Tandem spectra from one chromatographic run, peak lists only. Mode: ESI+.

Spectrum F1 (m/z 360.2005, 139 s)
minor at m/z 317.0867	299.0778	243.1126	231.1458	216.1175	199.0793	198.1035	170.0860	163.0431	158.0609	130.0319	118.0449	110.0315	104.9908	72.0295	70.0145.
major at m/z 215.1140	197.1006	129.0278	102.0110	86.0491	83.9968.

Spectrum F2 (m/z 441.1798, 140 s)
minor at m/z 406.1597	322.1346	308.0996	280.1189	245.0912	233.0994	224.0686	197.0737	196.0677	182.0521	142.0491	136.0373	113.0377	84.0327	83.9959	70.0128.
major at m/z 405.1566	321.1298	279.1157	232.0941	214.0820	112.0339.

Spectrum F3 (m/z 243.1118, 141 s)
minor at m/z 200.9901	200.9542	198.1045	197.1003	185.9640	169.0996	167.9519	156.9965	154.0397	152.9735	141.0688	140.9781	132.0638	129.0273	116.9448	87.0530	85.0023	84.0316.
major at m/z 134.9585	98.9301	86.0487	83.9961.

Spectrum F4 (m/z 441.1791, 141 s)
minor at m/z 406.1582	323.1291	322.1342	299.0771	245.0908	224.0665	197.0999	196.0687	178.0579	142.0513	136.0385	129.0630	113.0371	86.0484	84.0325	70.0134.
major at m/z 405.1566	321.1291	279.1166	232.0940	214.0829	112.0339.

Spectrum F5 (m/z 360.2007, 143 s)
minor at m/z 292.9666	170.0864	168.0505	159.0650	157.0274	144.0432	130.0123	84.9998	84.0322	72.0299	70.0133.
major at m/z 215.1130	201.0971	197.1015	183.0845	163.0435	158.0627	129.0271	104.9902	102.0111	86.0488	83.9968.

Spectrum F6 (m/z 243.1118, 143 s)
minor at m/z 200.9909	197.0995	196.9760	185.9668	182.9764	176.9519	167.9497	158.9752	157.9802	132.0651	129.0312	123.0851	120.9366	118.9789	110.0299	84.0319.
major at m/z 152.9756	134.9583	116.9450	98.9303	86.0484	83.9960.

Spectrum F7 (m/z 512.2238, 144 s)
minor at m/z 299.1461	255.1154	251.1148	249.1073	243.1111	225.0990	218.0771	216.1158	201.0978	200.0639	174.1021	155.0860	136.0387	128.0697	110.0264	86.0481.
major at m/z 215.1140	197.1015	173.0973	150.0247	129.0636	116.0294.

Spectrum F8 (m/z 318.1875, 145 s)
minor at m/z 231.1476	187.0766	173.0981	160.0828	132.0652	114.0500	87.0075	86.0486	72.0296.
major at m/z 159.0798.

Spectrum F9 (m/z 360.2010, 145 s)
minor at m/z 317.0847	231.1479	216.1172	185.1357	170.0860	163.0433	158.0640	155.0827	148.0249	138.0537	132.0643	129.0271	104.9902.
major at m/z 215.1135	201.0964	197.1013	183.0838	156.0682	102.0112	86.0486	83.9968	72.0290.

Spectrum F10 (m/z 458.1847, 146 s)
minor at m/z 337.1263	283.1225	277.0992	245.0908	231.0852	225.0982	215.1138	197.0997	169.1031	166.0530	148.0250	144.0300	137.0425	129.0630	126.0166	121.0433	86.0488	70.0141.
major at m/z 229.1307	162.0587	136.0381	120.0407.

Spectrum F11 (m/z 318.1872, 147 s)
minor at m/z 231.1462	187.0778	174.1013	160.0816	150.0273	149.0258	132.0636	129.0664	128.0682	114.0504	98.9306	87.0079	73.0331	70.0133.
major at m/z 173.0976	159.0796	86.0484	72.0295.

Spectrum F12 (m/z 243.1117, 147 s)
minor at m/z 200.9910	197.1022	185.9634	176.9752	167.9493	158.9724	158.9393	156.9946	152.9705	152.0708	144.0461	132.0636	129.0612	116.9440	87.0495	84.0327	70.0155	69.0168.
major at m/z 134.9592	98.9310	86.0489	83.9960.

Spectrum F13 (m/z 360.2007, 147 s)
minor at m/z 317.0906	292.9675	211.0889	170.0872	138.0555	129.0262	118.0460	110.0296.
major at m/z 231.1464	215.1133	201.0965	197.1010	183.0839	163.0435	156.0674	132.0632	129.0637	104.9892	102.0116	86.0491	83.9974	72.0285.

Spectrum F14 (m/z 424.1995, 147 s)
minor at m/z 299.0742	207.0912	188.0432	166.0549	165.0206	148.0240	120.0408	116.0283	110.0264	102.0092	84.0335.
major at m/z 293.0949	247.0859	243.1145	215.1140	197.1006	182.0514	136.0379	132.0633	129.0641	86.0490	83.9973.

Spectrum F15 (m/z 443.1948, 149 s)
minor at m/z 359.1455	324.1491	281.1316	277.1345	234.1109	224.0661	217.0981	217.0569	198.0848	183.0533	182.0516	165.0224	156.0326	150.0582	136.0388	115.0530	110.0299	86.0490	72.0292.
major at m/z 323.1450	216.0979	114.0498.

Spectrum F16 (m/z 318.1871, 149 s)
minor at m/z 201.0940	197.1010	187.0793	160.0839	150.0267	149.0261	132.0636	129.0647	128.0680	114.0495	110.0294	98.9315	87.0075	86.0483	84.0328	72.0297.
major at m/z 173.0980	159.0800.

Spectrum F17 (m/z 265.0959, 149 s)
minor at m/z 181.0003	175.0002	162.9858	136.9958	136.0481	130.0510	121.0455	116.0289	110.0284	98.9295	86.0484	83.9978	72.0294	70.0144.
major at m/z 120.0397.

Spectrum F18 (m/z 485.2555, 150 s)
minor at m/z 286.1600	246.1588	245.0924	244.1185	227.0429	213.0646	198.1033	169.0993	167.0514	166.0520	130.0224	129.0642	129.0257	120.0395	110.0268	101.0274	83.9956.
major at m/z 243.1118	225.1026	197.1007	132.0653	86.0488.

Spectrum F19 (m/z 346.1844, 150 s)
minor at m/z 259.0807	247.1086	233.0908	229.0953	215.0803	212.0681	169.0663	166.0541	136.0386	132.0638	129.0651	127.0465	124.0361	84.0324.
major at m/z 201.0955	187.0785	152.0367	142.0501	141.0660	110.0282	86.0484	72.0294.

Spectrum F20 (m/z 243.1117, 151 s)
minor at m/z 200.9916	197.0998	182.9788	160.9942	157.9776	156.9928	152.9734	152.0708	139.9651	132.0650	110.0300	103.0065	102.9240	87.0522	85.0007	84.0332.
major at m/z 185.9636	134.9592	116.9446	98.9308	86.0489	83.9965.

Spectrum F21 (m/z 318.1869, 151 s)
minor at m/z 272.1170	201.1008	187.0787	174.1029	160.0828	156.0423	150.0267	149.0261	132.0653	129.0678	128.0683	120.0408	114.0500	110.0282	104.9880	87.0074	86.0485	84.0323	72.0296	70.0128.
major at m/z 173.0965	159.0799.

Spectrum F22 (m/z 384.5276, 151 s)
minor at m/z 296.1425	272.1402	207.0980	199.0804	129.0616	86.0488.
major at m/z 363.1660	315.1364	266.1046	259.1142	252.0285	249.0769	237.1008	235.0954	217.0923	215.1151	183.1212	155.0586	110.0292	101.0259	83.9960	70.0132.

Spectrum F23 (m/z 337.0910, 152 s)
minor at m/z 292.9691	266.1386	244.1058	233.1078	217.1083	203.0879	178.0303	147.0414	143.0834	130.0463	130.0118	98.9313	83.9965.
major at m/z 337.0923	244.1441	147.0779	136.0405	129.0633	120.0420	110.0285	84.0313	70.0129.

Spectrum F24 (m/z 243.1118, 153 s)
minor at m/z 218.9613	200.9903	197.0992	185.9646	182.9770	176.9752	167.9509	157.9781	156.9665	152.9735	140.9874	136.9964	134.9592	118.9778	110.0286	102.9215	70.0111.
major at m/z 132.0643	116.9455	98.9314	86.0486	83.9962.

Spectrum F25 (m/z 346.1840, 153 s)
minor at m/z 259.0841	247.1075	244.1427	212.0658	207.0887	183.0834	170.0508	169.0657	141.0675	136.0391	132.0634	129.0627	127.0490	120.0399	84.0325	70.0125.
major at m/z 201.0961	187.0791	142.0501	110.0290	86.0488	72.0296.

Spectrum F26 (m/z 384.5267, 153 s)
minor at m/z 267.1093	252.0314	243.1156	207.0966	199.0782	127.0463	83.9965.
major at m/z 363.1653	315.1360	272.1416	266.1043	259.1146	249.0761	237.1031	235.0954	217.0940	215.1133	183.1199	155.0596	110.0290	101.0274	70.0134.

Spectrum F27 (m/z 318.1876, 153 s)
minor at m/z 292.9703	272.1160	183.0950	162.0567	158.0858	150.0312	120.0409	115.0429	112.0450	104.9911	98.9302	84.0338	70.0137.
major at m/z 315.1609	173.0970	159.0797	149.0253	129.0633	114.0496	110.0288	86.0486	72.0294.

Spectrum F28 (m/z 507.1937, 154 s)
minor at m/z 423.1508	388.1494	387.1439	345.1298	337.0876	280.1015	240.1051	234.1091	216.0950	182.0508	179.0587	173.0967	160.0422	150.0593	137.0417	129.0636	121.0243	114.0507	107.0076	86.0507.
major at m/z 178.0555	136.0382.

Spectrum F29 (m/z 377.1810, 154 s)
minor at m/z 342.1620	295.1432	259.1478	233.0995	231.1024	217.1299	196.0686	149.0242	142.0511	129.0639	114.0499	113.0379	110.0282	86.0490	84.0336	70.0131.
major at m/z 341.1573	257.1292	232.0943	215.1134	214.0816	112.0339.

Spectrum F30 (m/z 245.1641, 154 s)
minor at m/z 203.0102	200.9929	196.9813	182.9795	162.9882	156.9958	154.0418	144.9769	139.9651	136.9927	129.0623	124.0480	120.0405	110.0289	98.9362	87.9744	84.0356	70.0151	69.0179.
major at m/z 86.0491	83.9953.

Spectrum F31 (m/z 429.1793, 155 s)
minor at m/z 397.1569	363.1672	345.1324	309.1284	267.1151	266.1045	264.1040	241.0905	235.0964	166.0284	163.0609	144.0465	134.0602	130.0113	105.0258	86.0481	83.9965	70.0129.
major at m/z 269.0862	162.0587	120.0402	110.0282.

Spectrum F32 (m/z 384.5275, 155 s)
minor at m/z 343.1181	301.1355	249.0778	237.1022.
major at m/z 363.1649	315.1401	272.1405	266.1039	259.1158	235.0966	217.0935	215.1139	210.0506	183.1199	166.0537	155.0562	127.0476	110.0286	101.0264	86.0482	83.9960	70.0128.

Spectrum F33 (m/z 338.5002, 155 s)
minor at m/z 249.1156	245.1077	240.1052	226.1331	184.0807	182.0812	155.0600	147.0417	143.0820	139.0879	83.9973.
major at m/z 266.1420	244.1433	244.1068	217.1075	147.0773	130.0485	129.0631	120.0402	110.0288	84.0329	70.0135.

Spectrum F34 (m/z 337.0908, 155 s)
minor at m/z 337.0915	292.9697	266.1393	249.1139	244.1077	240.1097	233.1072	217.1100	155.0587	147.0778	147.0437	143.0812	139.0851	130.0478	130.0116	83.9974.
major at m/z 244.1433	129.0645	120.0399	110.0286	84.0322	70.0135.

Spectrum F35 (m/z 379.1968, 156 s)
minor at m/z 295.1484	260.1461	244.0972	234.1095	217.1303	217.1034	213.1335	198.0848	180.0716	171.1178	160.0642	156.0336	150.0570	118.0462	115.0535	112.0329	110.0280	86.0490	72.0295.
major at m/z 259.1445	216.0982	114.0500.

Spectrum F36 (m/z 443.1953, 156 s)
minor at m/z 359.1480	324.1491	323.1459	281.1314	280.1004	264.1035	262.0864	214.0605	179.0591	160.0419	150.0559	149.0257	146.0269	140.0344	137.0418	135.0294	121.0249	116.0304	110.0284	107.0067.
major at m/z 178.0560	136.0384.

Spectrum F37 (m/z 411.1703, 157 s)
minor at m/z 375.1511	327.1224	292.1241	249.1052	248.0728	243.1135	230.0600	216.0968	212.0470	201.0947	200.0652	182.0374	148.0244	147.0313	136.0391	120.0404	114.0502	98.0151	86.0491.
major at m/z 291.1196	146.0280	104.0087.

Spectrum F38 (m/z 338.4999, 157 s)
minor at m/z 313.1724	266.1396	249.1132	248.1308	245.1473	245.1083	240.1085	227.1120	226.1327	226.1058	217.1060	184.0774	168.0816	130.0480	111.0329	84.0323.
major at m/z 244.1436	147.0774	129.0629	120.0408	110.0292	70.0138.

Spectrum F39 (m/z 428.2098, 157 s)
major at m/z 397.1545	383.1337	380.6612	380.1620	366.1651	364.1669	363.1670	314.1548	302.1273	296.1408	269.0887	266.1034	235.0950	217.0929	199.0823	183.1200	162.0586	155.0585	120.0398	110.0297	101.0271	70.0136.

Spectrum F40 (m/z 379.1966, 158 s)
minor at m/z 295.1493	292.9679	260.1458	231.1021	217.1310	200.0426	198.0841	171.0455	166.0539	160.0650	156.0347	150.0573	120.0401	118.0463	115.0542	110.0289	86.0481	84.0324	72.0289.
major at m/z 259.1450	216.0989	114.0500.

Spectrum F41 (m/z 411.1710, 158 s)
minor at m/z 327.1255	249.1068	248.0727	243.1099	217.0943	216.0977	212.0524	201.0938	200.0644	182.0341	147.0322	129.0628	121.0453	114.0503	110.0283	98.0164	86.0485.
major at m/z 291.1194	146.0281	136.0389	120.0401	104.0090.

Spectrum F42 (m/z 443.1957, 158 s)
minor at m/z 359.1468	323.1443	281.1320	280.1017	229.1301	217.0574	213.0616	203.0750	179.0588	160.0426	150.0557	149.0246	137.0407	129.0653	121.0249	116.0294	110.0299	107.0052	86.0496	83.9960.
major at m/z 178.0560	136.0382.

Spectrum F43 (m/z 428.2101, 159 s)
minor at m/z 391.1624	315.1359	314.1525	241.0910	199.0803	83.9957.
major at m/z 397.1554	383.1336	380.6655	380.1624	363.1674	302.1297	269.0872	266.1060	235.0957	217.0934	183.1204	166.0278	110.0292	101.0269	86.0499	70.0132.

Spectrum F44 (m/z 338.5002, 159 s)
minor at m/z 313.1708	248.1255	245.1455	240.1060	231.0939	226.1311	226.1057	217.1074	184.0811	181.0674	166.0535	155.0600	120.0396	102.0092	84.0326.
major at m/z 266.1418	244.1448	147.0776	130.0468	129.0634	110.0293	70.0142.

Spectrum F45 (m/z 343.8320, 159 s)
minor at m/z 341.1687	288.1312	266.1407	248.1277	245.1469	231.0973	229.1345	213.0610	163.0439	155.0617	130.0474	111.0317	83.0120.
major at m/z 244.1429	240.1054	217.1077	147.0776	129.0634	120.0412	110.0287	84.0325	70.0131.

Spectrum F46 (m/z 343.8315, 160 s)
minor at m/z 341.1695	288.1327	274.1347	266.1431	248.1288	240.1062	226.1292	226.1045	217.1098	184.0787	163.0436	155.0679	130.0481	120.0401	104.9902	86.0483.
major at m/z 244.1440	147.0786	129.0639	110.0284	84.0322	70.0131.

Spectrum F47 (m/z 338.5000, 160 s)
minor at m/z 313.1745	274.1332	266.1432	249.1112	248.1281	245.1440	240.1069	231.0975	226.1323	226.1030	217.1099	209.0641	181.0665	155.0591	130.0483.
major at m/z 244.1440	147.0775	129.0636	120.0406	110.0291	84.0328	70.0125.

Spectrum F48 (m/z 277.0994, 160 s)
minor at m/z 212.9878	194.9722	186.0647	176.9593	166.0541	158.9676	156.0430	152.9704	150.9334	149.0211	134.9602	132.9212	131.0109	121.0437	110.0297	107.0047	103.0090	83.9964	70.0128.
major at m/z 120.0404	116.9448	98.9304.

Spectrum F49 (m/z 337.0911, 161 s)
minor at m/z 337.0928	266.1398	249.1104	240.1066	231.0961	217.1099	203.0954	181.1030	181.0652	155.0581	139.0879	130.0492	111.0325	96.0362	84.0327	83.9959.
major at m/z 244.1434	147.0777	129.0633	120.0401	110.0293	70.0135.

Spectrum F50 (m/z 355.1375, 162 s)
minor at m/z 311.1461	265.1347	212.0620	211.0527	192.0398	168.0703	167.0863	167.0577	165.0464	164.0389	148.0409	140.0344	139.0876	138.0537	122.0572	120.0401	112.9812	70.0134.
major at m/z 210.0504	166.0544	96.9839.

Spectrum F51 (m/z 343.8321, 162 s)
minor at m/z 341.1682	288.1332	274.1347	266.1425	249.1121	248.1271	245.1469	240.1053	217.1084	190.0807	184.0803	163.0428	130.0490	115.0467	111.0299.
major at m/z 244.1438	147.0773	129.0635	120.0399	110.0293	84.0327	70.0135.

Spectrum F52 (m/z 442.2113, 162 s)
minor at m/z 374.1086	215.1173	168.0356.
major at m/z 253.1107	245.0547	244.1094	235.0970	229.1290	227.0431	217.0582	203.0753	199.0436	185.0617	181.0320	140.0347	129.0631	116.0288	110.0291	102.0111	86.0489	83.9960	70.0128.

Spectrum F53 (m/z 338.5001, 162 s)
minor at m/z 313.1684	274.1339	266.1427	248.1278	245.1489	245.1066	240.1097	231.0983	226.1287	226.1048	217.1080	184.0781	181.0684	120.0406	111.0316.
major at m/z 244.1437	147.0770	130.0482	129.0640	110.0287	84.0325	70.0125.

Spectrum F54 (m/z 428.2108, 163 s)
minor at m/z 316.1281	296.1426	252.0599	243.1126.
major at m/z 397.1577	380.6638	380.1604	366.1610	363.1617	314.1549	269.0866	266.1045	235.0969	217.0932	215.1129	166.0284	137.0427	136.0384	110.0297	101.0265	86.0490	70.0126.

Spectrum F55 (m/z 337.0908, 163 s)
minor at m/z 337.0908	313.1723	292.9677	266.1409	249.1133	248.1260	240.1070	226.1063	217.1089	168.0815	155.0590	147.0773	139.0844	130.0472	129.0637	120.0404	111.0326	84.0324	83.0118.
major at m/z 244.1425	110.0291	70.0127.

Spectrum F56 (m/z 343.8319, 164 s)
minor at m/z 341.1682	313.1694	288.1360	274.1335	266.1414	240.1047	229.1321	226.1047	217.1101	163.0422	155.0582	130.0474	120.0409	111.0314	102.0110	86.0494.
major at m/z 244.1435	147.0772	129.0642	110.0289	84.0324	70.0132.

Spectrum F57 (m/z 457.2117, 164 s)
minor at m/z 373.1656	338.1660	337.1615	295.1459	291.1544	260.0695	230.1148	229.1319	224.0658	212.1018	183.1204	182.0509	181.0722	165.0240	164.0724	136.0383	129.0715	120.0392	110.0293	86.0486	70.0138.
major at m/z 128.0684.

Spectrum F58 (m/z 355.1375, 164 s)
minor at m/z 311.1423	309.1265	292.9702	265.1368	211.0558	168.0708	167.0561	165.0462	148.0415	130.0477	120.0397	112.9817	110.0296	98.9297	96.9823	86.0476	84.0327	83.9972	70.0128.
major at m/z 210.0502	166.0550	164.0396.

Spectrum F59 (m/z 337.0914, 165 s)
minor at m/z 337.0923	292.9641	266.1389	245.1450	231.0979	226.1311	226.1042	217.1090	168.0799	155.0596	139.0863	130.0480	123.0146	120.0407	111.0300	83.9952	70.0125.
major at m/z 244.1432	147.0768	129.0635	110.0290	84.0322.

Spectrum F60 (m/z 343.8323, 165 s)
minor at m/z 341.1687	313.1705	288.1339	274.1331	266.1426	240.1035	229.1332	217.1076	184.0788	182.0151	163.0434	155.0582	147.0770	130.0485	129.0638	120.0411	104.9910	83.9977	70.0131.
major at m/z 244.1415	110.0291	84.0331.

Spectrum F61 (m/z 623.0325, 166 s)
minor at m/z 541.0054	475.9890	457.9730	455.9809	415.9644	413.9674	393.9604	351.9482	331.9402	289.9265.
major at m/z 623.0318	558.0139	540.0034	477.9832.

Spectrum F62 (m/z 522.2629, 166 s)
minor at m/z 402.2132	311.1827	289.1203	263.1569	261.1235	248.1263	228.1549	216.0985	213.1342	212.1039	199.1526	148.0253	129.0697.
major at m/z 255.1491	247.1073	230.1157	227.1512	198.0846	185.1361	128.0683	114.0500	86.0483.

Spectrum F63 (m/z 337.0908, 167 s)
minor at m/z 313.1727	296.1438	266.1402	248.1274	240.1059	231.1006	226.1281	217.1093	155.0593	147.0772	139.0854	130.0481	120.0403	111.0312	104.0104	84.0333	83.9969	83.0123.
major at m/z 244.1434	129.0633	110.0291	70.0132.

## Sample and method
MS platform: impact HD
Setting: growth temperature 28 C
Run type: medium control
Extract: water
Medium: DSMZ medium 830
Data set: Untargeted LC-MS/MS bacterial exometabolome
